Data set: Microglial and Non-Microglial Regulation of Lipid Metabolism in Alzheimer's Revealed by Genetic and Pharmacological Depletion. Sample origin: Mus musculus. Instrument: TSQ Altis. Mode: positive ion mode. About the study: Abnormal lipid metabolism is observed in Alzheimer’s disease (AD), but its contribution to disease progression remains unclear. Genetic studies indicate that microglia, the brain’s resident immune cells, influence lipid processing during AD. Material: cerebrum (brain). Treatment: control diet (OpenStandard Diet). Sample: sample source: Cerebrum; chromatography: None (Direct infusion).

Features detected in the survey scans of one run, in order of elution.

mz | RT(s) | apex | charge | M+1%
996.1 | 331 | 1.3e5 | 1 | 99
982.0 | 331 | 1.1e5 | - | -
971.1 | 332 | 1.4e5 | - | -
643.6 | 332 | 1.4e5 | - | -
864.9 | 332 | 1.2e5 | - | -
721.0 | 333 | 1.7e5 | - | -
936.4 | 333 | 1.6e5 | - | -
933.0 | 333 | 1.5e5 | - | -
938.7 | 333 | 1.4e5 | - | -
924.4 | 333 | 1.4e5 | - | -
969.2 | 333 | 1.4e5 | - | -
664.0 | 333 | 1.4e5 | - | -
943.3 | 333 | 1.4e5 | - | -
960.1 | 333 | 1.4e5 | - | -
602.9 | 333 | 1.5e5 | - | -
606.8 | 333 | 1.5e5 | - | -
868.9 | 333 | 1.4e5 | - | -
997.6 | 333 | 1.4e5 | 1 | 96
941.9 | 333 | 1.3e5 | - | -
905.9 | 333 | 1.3e5 | - | -
992.7 | 333 | 1.1e5 | - | -
718.3 | 334 | 1.9e5 | - | -
729.6 | 334 | 1.7e5 | - | -
911.5 | 334 | 1.7e5 | - | -
962.6 | 334 | 1.6e5 | - | -
982.4 | 334 | 1.5e5 | - | -
643.4 | 334 | 1.5e5 | - | -
889.5 | 334 | 1.5e5 | - | -
610.6 | 334 | 1.3e5 | - | -
965.3 | 334 | 1.2e5 | - | -
921.6 | 335 | 1.7e5 | - | -
685.1 | 335 | 1.6e5 | - | -
954.8 | 335 | 1.6e5 | 1 | 89
657.6 | 335 | 1.6e5 | - | -
908.2 | 335 | 1.6e5 | - | -
642.5 | 335 | 1.6e5 | - | -
619.6 | 335 | 1.5e5 | - | -
877.3 | 335 | 1.5e5 | - | -
974.9 | 335 | 1.4e5 | - | -
953.1 | 335 | 1.4e5 | - | -
986.0 | 335 | 1.2e5 | - | -
636.5 | 336 | 1.6e5 | - | -
995.5 | 336 | 1.6e5 | - | -
929.9 | 336 | 1.5e5 | - | -
614.9 | 336 | 1.5e5 | - | -
935.4 | 336 | 1.4e5 | - | -
989.8 | 336 | 1.4e5 | - | -
980.7 | 336 | 1.3e5 | - | -
890.2 | 337 | 1.9e5 | - | -
873.7 | 337 | 1.9e5 | - | -
857.0 | 337 | 1.7e5 | - | -
634.5 | 337 | 1.7e5 | - | -
875.2 | 337 | 1.6e5 | - | -
871.2 | 337 | 1.4e5 | - | -
608.0 | 337 | 1.3e5 | - | -
952.3 | 337 | 1.3e5 | - | -
715.5 | 337 | 1.8e5 | - | -
672.3 | 337 | 1.8e5 | - | -
924.0 | 337 | 1.7e5 | - | -
902.7 | 337 | 1.7e5 | - | -
970.2 | 337 | 1.6e5 | - | -
916.8 | 337 | 1.5e5 | - | -
918.4 | 337 | 1.5e5 | - | -
919.6 | 337 | 1.5e5 | - | -
983.5 | 337 | 1.4e5 | - | -
928.9 | 337 | 1.4e5 | - | -
967.3 | 337 | 1.1e5 | - | -
652.1 | 338 | 1.9e5 | - | -
902.3 | 338 | 1.7e5 | - | -
910.5 | 338 | 1.7e5 | - | -
648.1 | 338 | 1.6e5 | - | -
943.8 | 338 | 1.6e5 | - | -
728.9 | 338 | 1.5e5 | - | -
868.2 | 338 | 1.5e5 | - | -
870.3 | 339 | 1.9e5 | - | -
671.4 | 339 | 1.6e5 | - | -
934.1 | 339 | 1.5e5 | - | -
931.6 | 339 | 1.5e5 | - | -
628.6 | 339 | 1.5e5 | - | -
982.1 | 339 | 1.4e5 | - | -
974.1 | 339 | 9.6e4 | - | -
614.2 | 340 | 1.6e5 | - | -
946.8 | 340 | 1.6e5 | - | -
678.8 | 340 | 1.6e5 | - | -
929.4 | 340 | 1.4e5 | - | -
903.7 | 341 | 1.7e5 | - | -
913.3 | 341 | 1.7e5 | - | -
922.3 | 341 | 1.7e5 | - | -
905.6 | 341 | 1.5e5 | - | -
967.8 | 341 | 1.5e5 | - | -
876.2 | 341 | 1.4e5 | - | -
644.3 | 341 | 1.3e5 | - | -
987.0 | 341 | 1.3e5 | - | -
990.1 | 341 | 1.3e5 | - | -
980.0 | 341 | 1.3e5 | - | -
624.0 | 341 | 1.3e5 | - | -
671.5 | 341 | 1.8e5 | - | -
964.6 | 341 | 1.6e5 | 1 | 94
894.6 | 341 | 1.5e5 | - | -
935.0 | 341 | 1.4e5 | - | -
685.9 | 341 | 1.2e5 | - | -
880.7 | 342 | 1.9e5 | - | -
678.0 | 342 | 1.8e5 | - | -
918.9 | 342 | 1.5e5 | - | -
920.6 | 343 | 1.7e5 | - | -
903.2 | 343 | 1.6e5 | - | -
954.1 | 343 | 1.5e5 | - | -
924.6 | 343 | 1.5e5 | - | -
962.4 | 343 | 1.4e5 | - | -
883.3 | 343 | 1.3e5 | - | -
642.9 | 343 | 9.7e4 | - | -
895.6 | 344 | 1.9e5 | - | -
650.4 | 344 | 1.7e5 | - | -
618.6 | 344 | 1.6e5 | - | -
948.6 | 344 | 1.6e5 | - | -
715.0 | 344 | 1.4e5 | - | -
965.0 | 344 | 1.3e5 | - | -
937.2 | 344 | 1.3e5 | - | -
964.1 | 344 | 1.2e5 | - | -
988.4 | 344 | 1.1e5 | - | -
622.2 | 345 | 1.8e5 | - | -
942.4 | 345 | 1.8e5 | - | -
626.8 | 345 | 1.7e5 | - | -
881.6 | 345 | 1.7e5 | - | -
944.4 | 345 | 1.5e5 | - | -
907.0 | 345 | 1.3e5 | - | -
885.6 | 345 | 1.8e5 | - | -
941.5 | 345 | 1.7e5 | - | -
951.2 | 345 | 1.7e5 | - | -
888.3 | 345 | 1.7e5 | - | -
879.8 | 345 | 1.6e5 | - | -
939.8 | 345 | 1.3e5 | - | -
886.0 | 346 | 1.7e5 | - | -
957.6 | 346 | 1.6e5 | - | -
997.9 | 346 | 1.6e5 | - | -
959.6 | 346 | 1.5e5 | - | -
949.5 | 346 | 1.5e5 | - | -
872.3 | 346 | 1.5e5 | - | -
987.5 | 346 | 1.4e5 | - | -
638.0 | 346 | 1.4e5 | - | -
607.5 | 346 | 1.4e5 | - | -
664.8 | 346 | 1.3e5 | - | -
992.8 | 346 | 1.3e5 | - | -
636.1 | 346 | 1.3e5 | - | -
968.1 | 346 | 1.2e5 | - | -
989.6 | 346 | 1.1e5 | - | -
667.0 | 347 | 1.8e5 | - | -
971.2 | 347 | 1.7e5 | - | -
930.8 | 347 | 1.6e5 | - | -
975.5 | 347 | 1.3e5 | - | -
977.2 | 347 | 1.1e5 | - | -
874.5 | 348 | 1.8e5 | - | -
912.8 | 348 | 1.6e5 | - | -
937.7 | 348 | 1.6e5 | - | -
602.3 | 348 | 1.6e5 | - | -
968.6 | 348 | 1.5e5 | - | -
684.9 | 348 | 1.5e5 | - | -
996.5 | 348 | 1.5e5 | - | -
986.2 | 348 | 1.5e5 | - | -
613.9 | 348 | 1.4e5 | - | -
985.7 | 348 | 1.4e5 | - | -
947.4 | 348 | 1.4e5 | - | -
984.6 | 348 | 1.3e5 | - | -
895.2 | 349 | 1.9e5 | - | -
874.2 | 349 | 1.7e5 | - | -
620.6 | 349 | 1.5e5 | - | -
948.2 | 349 | 1.4e5 | 1 | 81
611.6 | 349 | 1.4e5 | - | -
940.9 | 349 | 9.4e4 | - | -
890.6 | 349 | 1.9e5 | - | -
719.8 | 349 | 1.7e5 | - | -
909.7 | 349 | 1.6e5 | - | -
950.7 | 349 | 1.6e5 | - | -
943.6 | 349 | 1.6e5 | - | -
992.3 | 349 | 1.5e5 | - | -
989.2 | 349 | 1.4e5 | - | -
956.1 | 349 | 1.4e5 | - | -
970.1 | 349 | 1.4e5 | - | -
975.9 | 349 | 1.2e5 | - | -
706.2 | 350 | 1.7e5 | - | -
952.3 | 350 | 1.4e5 | - | -
733.8 | 350 | 1.3e5 | - | -
634.7 | 351 | 1.8e5 | - | -
602.9 | 351 | 1.6e5 | - | -
946.3 | 351 | 1.6e5 | - | -
893.0 | 351 | 1.5e5 | - | -
686.0 | 351 | 1.5e5 | - | -
961.0 | 351 | 1.4e5 | - | -
922.6 | 351 | 1.4e5 | - | -
926.5 | 351 | 1.4e5 | - | -
942.8 | 351 | 1.4e5 | - | -
642.1 | 351 | 1.4e5 | - | -
881.2 | 351 | 1.3e5 | - | -
984.2 | 351 | 1.1e5 | - | -
628.9 | 352 | 1.8e5 | - | -
955.4 | 352 | 1.5e5 | - | -
951.8 | 352 | 1.4e5 | - | -
635.8 | 352 | 1.3e5 | - | -
671.7 | 352 | 1.2e5 | - | -
607.3 | 353 | 1.8e5 | - | -
972.4 | 353 | 1.7e5 | - | -
889.7 | 353 | 1.7e5 | - | -
967.4 | 353 | 1.4e5 | - | -
962.3 | 353 | 1.3e5 | - | -
917.5 | 353 | 1.3e5 | - | -
947.8 | 354 | 1.3e5 | - | -
656.0 | 354 | 1.3e5 | - | -
980.6 | 354 | 1.5e5 | - | -
949.9 | 354 | 1.4e5 | - | -
965.9 | 354 | 1.4e5 | - | -
937.9 | 354 | 1.2e5 | - | -
998.0 | 354 | 1.1e5 | - | -
726.0 | 355 | 1.8e5 | - | -
893.6 | 355 | 1.7e5 | - | -
870.2 | 355 | 1.6e5 | - | -
871.8 | 355 | 1.6e5 | - | -
994.5 | 355 | 1.5e5 | - | -
618.5 | 355 | 1.5e5 | - | -
636.4 | 355 | 1.5e5 | - | -
644.7 | 355 | 1.5e5 | - | -
845.2 | 355 | 1.4e5 | - | -
970.2 | 355 | 1.2e5 | - | -
613.3 | 356 | 1.9e5 | - | -
630.4 | 356 | 1.8e5 | - | -
863.3 | 356 | 1.7e5 | - | -
610.3 | 356 | 1.5e5 | - | -
932.5 | 356 | 1.5e5 | - | -
829.9 | 356 | 1.5e5 | - | -
612.3 | 356 | 1.5e5 | - | -
956.7 | 356 | 1.5e5 | - | -
952.7 | 356 | 1.5e5 | - | -
910.8 | 356 | 1.4e5 | - | -
927.0 | 356 | 1.4e5 | - | -
930.4 | 356 | 1.4e5 | - | -
931.3 | 356 | 1.3e5 | - | -
627.5 | 357 | 1.7e5 | - | -
638.3 | 357 | 1.7e5 | - | -
659.2 | 357 | 1.7e5 | - | -
650.9 | 357 | 1.6e5 | - | -
639.6 | 357 | 1.6e5 | - | -
935.6 | 357 | 1.6e5 | - | -
925.6 | 357 | 1.5e5 | - | -
941.9 | 357 | 1.4e5 | - | -
703.1 | 357 | 1.2e5 | - | -
985.2 | 357 | 1.1e5 | - | -
920.5 | 358 | 1.6e5 | - | -
912.4 | 358 | 1.6e5 | - | -
666.3 | 358 | 1.5e5 | - | -
923.0 | 358 | 1.3e5 | - | -
686.0 | 358 | 1.6e5 | - | -
662.5 | 358 | 1.6e5 | - | -
926.5 | 358 | 1.5e5 | - | -
904.7 | 358 | 1.5e5 | - | -
963.6 | 358 | 1.5e5 | - | -
953.6 | 358 | 1.4e5 | - | -
955.8 | 358 | 1.4e5 | - | -
642.5 | 358 | 1.3e5 | - | -
990.9 | 359 | 1.6e5 | - | -
612.8 | 359 | 1.6e5 | - | -
654.9 | 359 | 1.5e5 | - | -
672.2 | 359 | 1.5e5 | - | -
999.4 | 359 | 1.4e5 | - | -
995.3 | 359 | 1.2e5 | - | -
997.0 | 359 | 1.0e5 | - | -
619.1 | 360 | 1.9e5 | - | -
611.7 | 360 | 1.7e5 | - | -
939.5 | 360 | 1.5e5 | - | -
968.0 | 360 | 1.5e5 | 1 | 92
614.7 | 360 | 1.5e5 | - | -
715.9 | 360 | 1.5e5 | - | -
923.9 | 360 | 1.2e5 | - | -
905.1 | 360 | 1.2e5 | - | -
975.0 | 360 | 1.1e5 | - | -
687.1 | 361 | 1.8e5 | - | -
962.8 | 361 | 1.6e5 | - | -
627.8 | 361 | 1.5e5 | - | -
970.6 | 361 | 1.5e5 | - | -
943.9 | 361 | 1.5e5 | - | -
946.6 | 362 | 1.6e5 | - | -
929.8 | 362 | 1.6e5 | - | -
895.1 | 362 | 1.6e5 | - | -
894.1 | 362 | 1.6e5 | - | -
875.9 | 362 | 1.6e5 | - | -
945.6 | 362 | 1.5e5 | - | -
938.8 | 362 | 1.5e5 | - | -
664.4 | 362 | 1.6e5 | - | -
976.4 | 362 | 1.5e5 | - | -
991.8 | 362 | 1.4e5 | - | -
949.5 | 362 | 1.3e5 | - | -
974.6 | 362 | 1.3e5 | - | -
979.1 | 362 | 1.3e5 | - | -
930.1 | 362 | 1.3e5 | - | -
825.9 | 363 | 1.8e5 | - | -
671.3 | 363 | 1.7e5 | - | -
934.6 | 363 | 1.6e5 | - | -
685.7 | 363 | 1.6e5 | - | -
908.8 | 363 | 1.6e5 | - | -
920.0 | 363 | 1.4e5 | - | -
984.2 | 363 | 1.3e5 | - | -
922.1 | 363 | 1.3e5 | - | -
993.9 | 363 | 1.0e5 | - | -
641.5 | 364 | 1.7e5 | - | -
924.6 | 364 | 1.5e5 | - | -
911.9 | 364 | 1.5e5 | - | -
609.7 | 364 | 1.3e5 | - | -
938.4 | 364 | 1.3e5 | - | -
956.7 | 364 | 1.3e5 | - | -
636.0 | 364 | 1.2e5 | - | -
974.1 | 364 | 1.2e5 | - | -
883.0 | 364 | 1.1e5 | - | -
613.7 | 364 | 1.1e5 | - | -
626.9 | 365 | 1.9e5 | - | -
908.4 | 365 | 1.8e5 | - | -
688.3 | 365 | 1.7e5 | - | -
972.8 | 365 | 1.6e5 | - | -
612.3 | 365 | 1.6e5 | - | -
979.6 | 365 | 1.5e5 | - | -
988.0 | 365 | 1.5e5 | - | -
959.0 | 365 | 1.5e5 | - | -
678.0 | 365 | 1.5e5 | - | -
887.5 | 365 | 1.5e5 | - | -
940.7 | 365 | 1.4e5 | - | -
995.8 | 365 | 1.3e5 | - | -
952.2 | 365 | 1.2e5 | - | -
937.0 | 365 | 1.2e5 | - | -
943.1 | 366 | 1.7e5 | - | -
731.8 | 366 | 1.6e5 | - | -
727.9 | 366 | 1.5e5 | - | -
628.4 | 366 | 1.5e5 | - | -
644.3 | 366 | 1.1e5 | - | -
994.4 | 366 | 1.1e5 | - | -
716.7 | 366 | 1.6e5 | - | -
856.3 | 366 | 1.3e5 | - | -
649.8 | 366 | 9.7e4 | - | -
608.6 | 369 | 7.7e4 | - | -
685.4 | 370 | 1.9e5 | - | -
662.1 | 370 | 1.8e5 | - | -
924.4 | 370 | 1.5e5 | - | -
981.5 | 370 | 1.4e5 | - | -
706.1 | 370 | 1.4e5 | - | -
917.2 | 370 | 1.1e5 | - | -
858.0 | 370 | 8.1e4 | - | -
665.3 | 371 | 1.8e5 | - | -
607.7 | 371 | 1.7e5 | - | -
950.5 | 371 | 1.6e5 | - | -
994.8 | 371 | 1.5e5 | - | -
957.4 | 371 | 1.3e5 | - | -
970.3 | 372 | 1.9e5 | - | -
885.5 | 372 | 1.8e5 | - | -
951.4 | 372 | 1.6e5 | - | -
933.6 | 372 | 1.5e5 | - | -
944.2 | 372 | 1.4e5 | - | -
621.1 | 372 | 1.3e5 | - | -
873.8 | 372 | 1.2e5 | - | -
699.9 | 372 | 1.1e5 | - | -
626.3 | 373 | 1.8e5 | - | -
912.7 | 373 | 1.7e5 | - | -
893.6 | 373 | 1.7e5 | - | -
919.3 | 373 | 1.6e5 | - | -
657.3 | 373 | 1.6e5 | - | -
937.4 | 373 | 1.5e5 | - | -
971.9 | 373 | 1.4e5 | - | -
962.9 | 373 | 1.4e5 | - | -
991.3 | 373 | 1.2e5 | - | -
926.1 | 373 | 8.3e4 | - | -
637.7 | 374 | 1.6e5 | - | -
969.5 | 374 | 1.6e5 | - | -
602.1 | 374 | 1.3e5 | - | -
866.1 | 374 | 1.2e5 | - | -
702.1 | 374 | 1.9e5 | - | -
667.8 | 374 | 1.7e5 | - | -
666.7 | 374 | 1.7e5 | - | -
611.7 | 374 | 1.7e5 | - | -
622.4 | 374 | 1.7e5 | - | -
638.3 | 374 | 1.6e5 | - | -
641.9 | 374 | 1.6e5 | - | -
610.6 | 374 | 1.5e5 | - | -
887.0 | 374 | 1.5e5 | - | -
905.6 | 374 | 1.5e5 | - | -
947.9 | 374 | 1.4e5 | - | -
686.2 | 374 | 1.3e5 | - | -
949.6 | 374 | 1.3e5 | - | -
889.1 | 374 | 1.1e5 | - | -
650.4 | 375 | 1.8e5 | - | -
684.5 | 375 | 1.7e5 | - | -
923.4 | 375 | 1.6e5 | - | -
978.6 | 375 | 1.5e5 | - | -
900.0 | 375 | 1.4e5 | - | -
904.4 | 375 | 1.4e5 | - | -
973.2 | 375 | 1.3e5 | - | -
933.0 | 375 | 1.1e5 | - | -
932.2 | 375 | 1.1e5 | - | -
869.0 | 376 | 1.7e5 | - | -
627.8 | 376 | 1.6e5 | - | -
649.6 | 376 | 1.5e5 | - | -
658.6 | 376 | 1.5e5 | - | -
910.7 | 376 | 1.4e5 | - | -
984.5 | 376 | 1.4e5 | - | -
907.0 | 376 | 1.2e5 | - | -
618.3 | 377 | 1.8e5 | - | -
